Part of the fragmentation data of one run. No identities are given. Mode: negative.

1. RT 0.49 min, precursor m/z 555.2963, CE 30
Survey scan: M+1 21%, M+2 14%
m/z | 相対強度 [%]
:-: | :-:
475.341 | 100

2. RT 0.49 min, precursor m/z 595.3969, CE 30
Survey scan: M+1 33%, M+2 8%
m/z | 相対強度 [%]
:-: | :-:
339.159 | 2
475.338 | 1
595.400 | 100

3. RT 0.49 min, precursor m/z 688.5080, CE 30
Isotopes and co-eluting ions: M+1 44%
m/z | 相対強度 [%]
:-: | :-:
688.510 | 100

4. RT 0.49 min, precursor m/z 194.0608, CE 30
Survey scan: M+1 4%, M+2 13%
m/z | 相対強度 [%]
:-: | :-:
79.957 | 6
96.961 | 100

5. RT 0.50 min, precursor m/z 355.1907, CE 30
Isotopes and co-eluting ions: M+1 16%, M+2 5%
m/z | 相対強度 [%]
:-: | :-:
80.966 | 1
126.906 | 3
183.012 | 4
184.020 | 1
355.193 | 100

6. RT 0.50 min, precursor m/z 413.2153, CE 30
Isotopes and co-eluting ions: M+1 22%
m/z | 相対強度 [%]
:-: | :-:
80.965 | 25
91.055 | 1
96.005 | 1
96.959 | 1
159.969 | 1
163.040 | 1
206.012 | 1
413.218 | 100

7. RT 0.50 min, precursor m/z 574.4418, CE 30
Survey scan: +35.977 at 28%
m/z | 相対強度 [%]
:-: | :-:
572.619 | 1
574.445 | 100

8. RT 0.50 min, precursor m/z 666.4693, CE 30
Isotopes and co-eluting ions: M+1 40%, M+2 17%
m/z | 相対強度 [%]
:-: | :-:
410.230 | 1
660.480 | 1
666.473 | 100

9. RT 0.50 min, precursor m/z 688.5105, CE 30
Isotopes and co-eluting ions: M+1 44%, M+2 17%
m/z | 相対強度 [%]
:-: | :-:
432.266 | 1
688.511 | 100

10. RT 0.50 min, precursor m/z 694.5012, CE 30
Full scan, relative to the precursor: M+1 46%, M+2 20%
m/z | 相対強度 [%]
:-: | :-:
410.231 | 1
688.511 | 1
694.503 | 100

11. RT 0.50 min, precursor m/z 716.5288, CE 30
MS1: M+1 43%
m/z | 相対強度 [%]
:-: | :-:
694.499 | 3
716.531 | 100

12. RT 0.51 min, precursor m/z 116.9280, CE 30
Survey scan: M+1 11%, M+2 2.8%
m/z | 相対強度 [%]
:-: | :-:
99.927 | 100
116.931 | 3

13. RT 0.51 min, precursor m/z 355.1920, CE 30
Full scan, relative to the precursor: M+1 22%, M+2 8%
m/z | 相対強度 [%]
:-: | :-:
183.009 | 3
355.193 | 100

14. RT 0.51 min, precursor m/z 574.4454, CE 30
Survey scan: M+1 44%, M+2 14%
m/z | 相対強度 [%]
:-: | :-:
574.447 | 100

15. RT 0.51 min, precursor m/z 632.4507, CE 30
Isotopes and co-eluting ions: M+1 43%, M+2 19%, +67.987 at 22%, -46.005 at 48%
m/z | 相対強度 [%]
:-: | :-:
348.180 | 1
574.443 | 1
630.443 | 1
632.453 | 100

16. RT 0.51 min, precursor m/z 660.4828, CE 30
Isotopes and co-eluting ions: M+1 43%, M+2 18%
m/z | 相対強度 [%]
:-: | :-:
404.243 | 1
660.483 | 100

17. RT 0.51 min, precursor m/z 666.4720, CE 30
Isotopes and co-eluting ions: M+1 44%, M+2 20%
m/z | 相対強度 [%]
:-: | :-:
410.235 | 1
666.474 | 100

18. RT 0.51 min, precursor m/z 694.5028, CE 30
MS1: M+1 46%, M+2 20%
m/z | 相対強度 [%]
:-: | :-:
410.232 | 1
692.484 | 1
694.503 | 100

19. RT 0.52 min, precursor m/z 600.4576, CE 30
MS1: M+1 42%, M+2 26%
m/z | 相対強度 [%]
:-: | :-:
600.460 | 100

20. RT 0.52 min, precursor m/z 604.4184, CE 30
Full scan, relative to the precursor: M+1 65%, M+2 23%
m/z | 相対強度 [%]
:-: | :-:
348.182 | 2
600.461 | 3
602.494 | 1
604.425 | 100

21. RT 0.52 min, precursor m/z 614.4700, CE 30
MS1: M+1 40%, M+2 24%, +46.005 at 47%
m/z | 相対強度 [%]
:-: | :-:
358.204 | 1
614.468 | 100

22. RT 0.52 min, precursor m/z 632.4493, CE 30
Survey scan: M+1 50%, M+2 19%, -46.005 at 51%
m/z | 相対強度 [%]
:-: | :-:
274.191 | 1
301.215 | 2
302.218 | 1
348.180 | 1
614.476 | 19
632.454 | 100

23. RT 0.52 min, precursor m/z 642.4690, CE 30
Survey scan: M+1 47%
m/z | 相対強度 [%]
:-: | :-:
388.251 | 1
642.475 | 100

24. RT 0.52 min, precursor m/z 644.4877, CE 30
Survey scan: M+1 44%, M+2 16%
m/z | 相対強度 [%]
:-: | :-:
388.252 | 2
644.494 | 100

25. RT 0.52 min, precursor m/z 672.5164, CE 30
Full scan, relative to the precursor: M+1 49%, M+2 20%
m/z | 相対強度 [%]
:-: | :-:
388.249 | 1
672.521 | 100

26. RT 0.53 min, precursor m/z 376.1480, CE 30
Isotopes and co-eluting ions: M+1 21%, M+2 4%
m/z | 相対強度 [%]
:-: | :-:
126.057 | 100

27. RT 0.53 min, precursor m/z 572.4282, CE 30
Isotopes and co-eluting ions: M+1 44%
m/z | 相対強度 [%]
:-: | :-:
126.056 | 1
572.432 | 100

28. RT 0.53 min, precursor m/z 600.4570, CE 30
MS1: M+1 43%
m/z | 相対強度 [%]
:-: | :-:
572.426 | 1
600.457 | 100

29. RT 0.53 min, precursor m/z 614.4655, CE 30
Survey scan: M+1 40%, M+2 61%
m/z | 相対強度 [%]
:-: | :-:
614.464 | 100

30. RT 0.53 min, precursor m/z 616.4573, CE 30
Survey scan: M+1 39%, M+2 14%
m/z | 相対強度 [%]
:-: | :-:
360.219 | 1
614.477 | 1
616.461 | 100

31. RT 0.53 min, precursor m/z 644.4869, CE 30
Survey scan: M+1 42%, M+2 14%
m/z | 相対強度 [%]
:-: | :-:
388.250 | 2
642.455 | 1
644.491 | 100

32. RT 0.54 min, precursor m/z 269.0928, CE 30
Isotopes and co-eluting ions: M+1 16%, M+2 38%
m/z | 相対強度 [%]
:-: | :-:
63.024 | 1
65.998 | 2
79.960 | 4
80.918 | 3
89.003 | 6
99.041 | 1
132.994 | 6
141.910 | 1
142.989 | 5
167.109 | 21
168.970 | 15
168.984 | 3
189.134 | 12
251.081 | 14
251.092 | 4
269.095 | 100

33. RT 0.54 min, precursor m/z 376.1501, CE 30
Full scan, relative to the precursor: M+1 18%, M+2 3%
m/z | 相対強度 [%]
:-: | :-:
126.060 | 100
161.071 | 2

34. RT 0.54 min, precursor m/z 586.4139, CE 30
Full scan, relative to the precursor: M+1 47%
m/z | 相対強度 [%]
:-: | :-:
159.086 | 1
330.171 | 2
586.416 | 100

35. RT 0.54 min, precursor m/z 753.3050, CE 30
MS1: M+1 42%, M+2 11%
m/z | 相対強度 [%]
:-: | :-:
126.056 | 82
251.103 | 100
376.150 | 61

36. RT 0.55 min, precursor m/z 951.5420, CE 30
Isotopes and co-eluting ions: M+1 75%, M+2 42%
m/z | 相対強度 [%]
:-: | :-:
541.203 | 1
891.525 | 1
951.547 | 100

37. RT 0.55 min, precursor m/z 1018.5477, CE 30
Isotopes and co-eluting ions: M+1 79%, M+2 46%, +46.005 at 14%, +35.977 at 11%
m/z | 相対強度 [%]
:-: | :-:
951.554 | 20
1018.555 | 100

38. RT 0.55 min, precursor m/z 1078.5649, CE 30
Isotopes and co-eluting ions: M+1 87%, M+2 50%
m/z | 相対強度 [%]
:-: | :-:
1018.554 | 100
1019.553 | 4
1078.573 | 16

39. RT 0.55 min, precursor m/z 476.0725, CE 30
m/z | 相対強度 [%]
:-: | :-:
66.000 | 3
100.932 | 7
112.040 | 10
126.056 | 6
128.966 | 3
159.053 | 3
169.955 | 3
175.978 | 5
181.989 | 5
193.989 | 100
207.971 | 14
225.979 | 26
237.980 | 73
238.986 | 3
242.983 | 4
260.995 | 2
333.017 | 10
476.079 | 5

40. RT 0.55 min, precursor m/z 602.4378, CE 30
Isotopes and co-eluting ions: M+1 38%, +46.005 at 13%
m/z | 相対強度 [%]
:-: | :-:
600.501 | 1
602.442 | 100

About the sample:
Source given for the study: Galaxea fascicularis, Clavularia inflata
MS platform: ABI Sciex 6600 TripleTOF
This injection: method: HILIC, negative mode; treatment: heat stress (33 °C); time: 72 h; material: whole coral holobiont; chromatography: HILIC; ACQUITY UPLC BEH Amide (100 x 2.1mm,1.7um)
Study: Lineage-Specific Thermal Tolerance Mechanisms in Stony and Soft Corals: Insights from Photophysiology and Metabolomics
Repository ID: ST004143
